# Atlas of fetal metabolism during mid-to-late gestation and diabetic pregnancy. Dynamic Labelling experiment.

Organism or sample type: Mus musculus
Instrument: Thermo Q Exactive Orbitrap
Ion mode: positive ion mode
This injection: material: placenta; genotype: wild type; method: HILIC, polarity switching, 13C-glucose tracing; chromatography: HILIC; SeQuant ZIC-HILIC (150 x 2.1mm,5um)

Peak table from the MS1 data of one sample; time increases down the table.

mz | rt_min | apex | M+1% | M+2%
243.1484 | 0.68 | 2.1e3 | - | -
546.4855 | 0.68 | 2.0e3 | - | -
128.9694 | 0.73 | 2.6e3 | - | -
187.0961 | 0.73 | 2.6e3 | - | -
434.3332 | 0.73 | 2.3e3 | - | -
612.7639 | 0.79 | 3.4e3 | - | -
930.6549 | 0.79 | 3.0e3 | - | -
601.7976 | 0.79 | 3.0e3 | - | -
756.7499 | 0.79 | 2.9e3 | - | -
112.1080 | 0.84 | 3.8e4 | - | -
716.7298 | 0.84 | 4.8e3 | - | -
126.1024 | 0.84 | 2.7e3 | - | -
159.1570 | 0.84 | 2.0e3 | - | -
504.8034 | 0.90 | 1.5e4 | - | -
150.1121 | 0.90 | 3.8e3 | - | -
171.1200 | 0.90 | 2.6e3 | - | -
103.9558 | 0.90 | 2.5e3 | - | -
112.1244 | 0.96 | 5.5e3 | - | -
141.1020 | 0.96 | 2.8e3 | - | -
165.1019 | 0.96 | 2.6e3 | - | -
168.9420 | 0.96 | 2.4e3 | - | -
566.8031 | 1.01 | 3.8e3 | - | -
602.7536 | 1.01 | 3.3e3 | - | -
269.9904 | 1.01 | 3.0e3 | - | -
144.0652 | 1.01 | 2.7e3 | - | -
778.7310 | 1.01 | 2.5e3 | - | -
398.8394 | 1.07 | 3.3e4 | - | -
80.9483 | 1.07 | 2.6e4 | - | -
226.9040 | 1.07 | 2.5e4 | - | -
334.8646 | 1.07 | 1.2e4 | - | -
544.7953 | 1.07 | 9.7e3 | - | -
672.7668 | 1.07 | 5.3e3 | - | -
506.8002 | 1.07 | 5.2e3 | - | -
588.7849 | 1.07 | 4.3e3 | - | -
840.7302 | 1.07 | 2.4e3 | - | -
332.8677 | 1.13 | 3.5e4 | - | -
95.0607 | 1.13 | 3.0e4 | - | -
294.8724 | 1.13 | 1.8e4 | - | -
400.8362 | 1.13 | 1.0e4 | - | -
928.6602 | 1.13 | 6.9e3 | - | -
392.8229 | 1.13 | 5.7e3 | - | -
120.9403 | 1.13 | 3.6e3 | - | -
694.7482 | 1.13 | 3.4e3 | - | -
188.9088 | 1.13 | 3.3e3 | - | -
178.8986 | 1.13 | 3.1e3 | - | -
419.9803 | 1.13 | 2.5e3 | - | -
292.8754 | 1.18 | 5.6e4 | - | -
390.8262 | 1.18 | 1.0e4 | - | -
284.8624 | 1.18 | 9.6e3 | - | -
186.9117 | 1.18 | 9.4e3 | - | -
228.9009 | 1.18 | 7.9e3 | - | -
546.7929 | 1.18 | 4.8e3 | - | -
482.8208 | 1.18 | 4.7e3 | - | -
314.0164 | 1.18 | 4.5e3 | - | -
460.8394 | 1.18 | 3.0e3 | - | -
291.1694 | 1.18 | 3.0e3 | - | -
251.1997 | 1.18 | 2.9e3 | - | -
315.2520 | 1.18 | 2.5e3 | - | -
138.0910 | 1.18 | 2.5e3 | - | -
144.0806 | 1.18 | 2.5e3 | - | -
336.1796 | 1.18 | 2.2e3 | - | -
95.0857 | 1.24 | 8.6e4 | - | -
82.9453 | 1.24 | 1.1e4 | - | -
352.8308 | 1.24 | 7.2e3 | - | -
458.7944 | 1.24 | 4.8e3 | - | -
564.7585 | 1.24 | 3.3e3 | - | -
244.8699 | 1.24 | 3.1e3 | - | -
294.0317 | 1.24 | 2.6e3 | - | -
408.7924 | 1.24 | 2.3e3 | - | -
350.8337 | 1.29 | 1.3e4 | - | -
286.8594 | 1.29 | 7.7e3 | - | -
496.7899 | 1.29 | 6.2e3 | - | -
562.7617 | 1.29 | 5.1e3 | - | -
668.7244 | 1.29 | 2.9e3 | - | -
138.0659 | 1.29 | 2.7e3 | - | -
456.7975 | 1.35 | 8.2e3 | - | -
498.7867 | 1.35 | 3.2e3 | - | -
292.0345 | 1.40 | 7.7e3 | - | -
96.0808 | 1.40 | 3.0e3 | - | -
112.1083 | 1.46 | 3.6e4 | 7 | -
383.2164 | 1.57 | 4.2e4 | - | -
141.1132 | 1.57 | 2.0e4 | - | -
235.0800 | 1.62 | 4.6e4 | - | -
236.0723 | 1.62 | 2.7e4 | - | -
171.1012 | 1.72 | 7.2e4 | - | -
72.0423 | 1.77 | 8.1e4 | - | -
313.1424 | 1.92 | 8.5e4 | - | -
89.0601 | 1.92 | 8.3e4 | - | -
181.1220 | 1.92 | 7.7e4 | - | -
169.0856 | 1.92 | 6.9e4 | - | -
169.1220 | 1.92 | 6.9e4 | - | -
726.5585 | 1.92 | 5.7e4 | - | -
115.0754 | 1.92 | 4.5e4 | - | -
217.1065 | 1.97 | 7.9e4 | - | -
205.0856 | 1.97 | 7.8e4 | - | -
230.2473 | 1.97 | 5.7e4 | - | -
183.1013 | 1.97 | 5.5e4 | - | -
127.1117 | 1.97 | 4.9e4 | - | -
419.3142 | 1.97 | 3.8e4 | - | -
234.1331 | 2.02 | 6.6e4 | - | -
172.0965 | 2.02 | 6.5e4 | - | -
186.1122 | 2.02 | 5.9e4 | - | -
122.0964 | 2.02 | 4.8e4 | - | -
91.0546 | 2.02 | 3.8e4 | - | -
157.0855 | 2.02 | 3.3e4 | - | -
127.0752 | 2.02 | 2.0e4 | - | -
124.0869 | 2.07 | 7.9e4 | - | -
116.0707 | 2.07 | 7.0e4 | - | -
86.0968 | 2.07 | 6.8e4 | - | -
349.2362 | 2.07 | 6.7e4 | - | -
193.0944 | 2.07 | 6.5e4 | - | -
174.1486 | 2.07 | 6.2e4 | - | -
117.0910 | 2.07 | 3.8e4 | - | -
136.0756 | 2.07 | 3.6e4 | - | -
125.1073 | 2.07 | 2.9e4 | - | -
137.0595 | 2.07 | 2.8e4 | - | -
173.0807 | 2.07 | 2.8e4 | - | -
252.0244 | 2.07 | 1.9e4 | - | -
156.1017 | 2.13 | 6.6e4 | - | -
300.2887 | 2.13 | 6.0e4 | - | -
446.8448 | 2.13 | 3.9e4 | - | -
316.2110 | 2.13 | 3.7e4 | - | -
141.1132 | 2.13 | 3.6e4 | - | -
120.1019 | 2.13 | 2.7e4 | - | -
194.1175 | 2.13 | 2.4e4 | - | -
112.0873 | 2.13 | 2.3e4 | - | -
151.0962 | 2.13 | 1.7e4 | - | -
271.0738 | 2.18 | 7.0e4 | - | -
227.1748 | 2.18 | 5.2e4 | - | -
380.8734 | 2.18 | 5.0e4 | - | -
90.0917 | 2.18 | 4.9e4 | - | -
146.0598 | 2.18 | 4.1e4 | - | -
115.0947 | 2.18 | 3.0e4 | - | -
106.0653 | 2.18 | 1.9e4 | - | -
212.1083 | 2.18 | 1.3e4 | - | -
250.8912 | 2.18 | 8.0e3 | - | -
105.0741 | 2.18 | 6.5e3 | - | -
196.0801 | 2.18 | 6.4e3 | - | -
167.0700 | 2.24 | 2.6e4 | - | -
229.0443 | 2.24 | 1.9e4 | - | -
251.0259 | 2.24 | 1.2e4 | - | -
113.1182 | 2.24 | 6.4e3 | - | -
198.0522 | 2.29 | 6.7e4 | - | -
208.1539 | 2.29 | 4.0e4 | - | -
222.0520 | 2.29 | 3.3e4 | - | -
332.8677 | 2.29 | 2.5e4 | - | -
134.0809 | 2.29 | 2.0e4 | - | -
112.0507 | 2.29 | 1.8e4 | - | -
334.8645 | 2.29 | 8.2e3 | - | -
121.0396 | 2.29 | 6.8e3 | - | -
116.1070 | 2.29 | 6.3e3 | - | -
94.0654 | 2.29 | 4.9e3 | - | -
112.1079 | 2.35 | 3.2e4 | - | -
143.0812 | 2.35 | 2.7e4 | - | -
120.0556 | 2.35 | 2.2e4 | - | -
398.8395 | 2.35 | 1.8e4 | - | -
130.0650 | 2.35 | 1.3e4 | - | -
128.9481 | 2.35 | 6.0e3 | - | -
227.2001 | 2.35 | 5.3e3 | - | -
136.0615 | 2.40 | 5.6e4 | - | -
169.0603 | 2.40 | 1.7e4 | - | -
144.9819 | 2.46 | 7.2e4 | - | -
86.0604 | 2.46 | 5.4e4 | - | -
292.8754 | 2.46 | 3.6e4 | - | -
146.9800 | 2.46 | 3.3e4 | - | -
226.9039 | 2.46 | 1.9e4 | - | -
294.8725 | 2.46 | 1.2e4 | - | -
438.8318 | 2.46 | 1.1e4 | - | -
121.9661 | 2.46 | 1.1e4 | - | -
204.0321 | 2.46 | 7.9e3 | - | -
352.8308 | 2.46 | 7.0e3 | - | -
112.1188 | 2.46 | 6.5e3 | - | -
103.9558 | 2.46 | 5.7e3 | - | -
124.0868 | 2.52 | 3.2e4 | - | -
220.1320 | 2.52 | 1.4e4 | - | -
80.9483 | 2.52 | 1.3e4 | - | -
186.9118 | 2.52 | 8.3e3 | - | -
183.0737 | 2.52 | 6.8e3 | - | -
235.1687 | 2.52 | 6.6e3 | - | -
125.0821 | 2.52 | 6.0e3 | - | -
89.0794 | 2.52 | 5.4e3 | - | -
392.8230 | 2.52 | 4.5e3 | - | -
197.1533 | 2.52 | 4.2e3 | - | -
123.0498 | 2.57 | 8.4e4 | - | -
130.0861 | 2.57 | 7.6e4 | - | -
125.0707 | 2.57 | 3.3e4 | - | -
123.0482 | 2.57 | 3.2e4 | - | -
127.0501 | 2.57 | 2.4e4 | - | -
221.1693 | 2.57 | 1.4e4 | - | -
284.8624 | 2.57 | 1.1e4 | - | -
390.8261 | 2.57 | 6.9e3 | - | -
286.8594 | 2.57 | 5.9e3 | - | -
136.0390 | 2.63 | 8.6e4 | 10 | -
123.0626 | 2.63 | 2.4e4 | - | -
161.0918 | 2.63 | 2.0e4 | - | -
80.0499 | 2.63 | 1.2e4 | - | -
350.8337 | 2.63 | 1.1e4 | - | -
96.0447 | 2.63 | 1.0e4 | - | -
292.0347 | 2.63 | 9.7e3 | - | -
74.0970 | 2.63 | 9.5e3 | - | -
